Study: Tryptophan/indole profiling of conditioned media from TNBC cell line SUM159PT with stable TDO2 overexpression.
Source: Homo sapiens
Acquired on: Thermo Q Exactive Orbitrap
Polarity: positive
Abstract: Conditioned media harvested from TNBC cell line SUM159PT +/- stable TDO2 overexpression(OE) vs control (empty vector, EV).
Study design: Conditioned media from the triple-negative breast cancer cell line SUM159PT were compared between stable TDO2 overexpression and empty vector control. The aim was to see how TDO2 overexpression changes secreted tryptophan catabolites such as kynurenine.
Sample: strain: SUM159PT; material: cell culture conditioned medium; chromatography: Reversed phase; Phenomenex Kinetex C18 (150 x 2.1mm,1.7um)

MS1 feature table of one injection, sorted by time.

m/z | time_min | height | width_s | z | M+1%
84.057 | 3.86 | 6.1e5 | 3 | - | -
111.016 | 3.86 | 2.4e5 | 3 | - | -
325.937 | 3.86 | 2.0e5 | 6 | - | -
303.883 | 3.86 | 1.5e5 | 6 | - | -
138.480 | 3.86 | 1.2e5 | 9 | - | -
89.002 | 3.86 | 1.1e5 | 5 | - | -
166.983 | 3.86 | 1.0e5 | 9 | - | -
154.975 | 3.86 | 8.8e4 | 4 | - | -
315.884 | 3.86 | 8.1e4 | 5 | - | -
96.011 | 3.86 | 7.5e4 | 3 | - | -
230.005 | 3.86 | 6.2e4 | 2 | - | -
184.485 | 3.86 | 5.1e4 | 3 | - | -
241.883 | 3.87 | 4.5e5 | 7 | - | -
94.545 | 3.87 | 4.0e5 | 8 | - | -
254.915 | 3.87 | 2.0e5 | 5 | - | -
193.989 | 3.87 | 1.9e5 | 8 | - | -
286.906 | 3.87 | 1.5e5 | 8 | - | -
155.000 | 3.87 | 1.4e5 | 6 | - | -
113.959 | 3.87 | 1.2e5 | 4 | - | -
295.941 | 3.87 | 1.1e5 | 4 | - | -
249.913 | 3.87 | 1.1e5 | 4 | - | -
158.992 | 3.87 | 1.0e5 | 4 | - | -
112.013 | 3.87 | 9.2e4 | 2 | - | -
323.936 | 3.87 | 8.8e4 | 5 | - | -
327.932 | 3.87 | 8.8e4 | 4 | - | -
84.066 | 3.87 | 8.3e4 | 1 | - | -
348.070 | 3.87 | 7.7e4 | 4 | - | -
169.088 | 3.87 | 7.3e4 | 4 | - | -
239.888 | 3.87 | 7.0e4 | 3 | - | -
103.037 | 3.87 | 7.0e4 | 5 | - | -
176.996 | 3.87 | 6.8e4 | 4 | - | -
307.964 | 3.87 | 6.7e4 | 9 | - | -
107.025 | 3.87 | 5.9e4 | 4 | - | -
145.170 | 3.87 | 5.4e4 | 2 | - | -
332.892 | 3.87 | 4.3e4 | 4 | - | -
354.840 | 3.87 | 1.5e5 | 4 | - | -
102.037 | 3.87 | 9.4e4 | 3 | - | -
326.936 | 3.87 | 9.0e4 | 9 | - | -
250.960 | 3.87 | 8.5e4 | 5 | - | -
109.026 | 3.87 | 7.7e4 | 3 | - | -
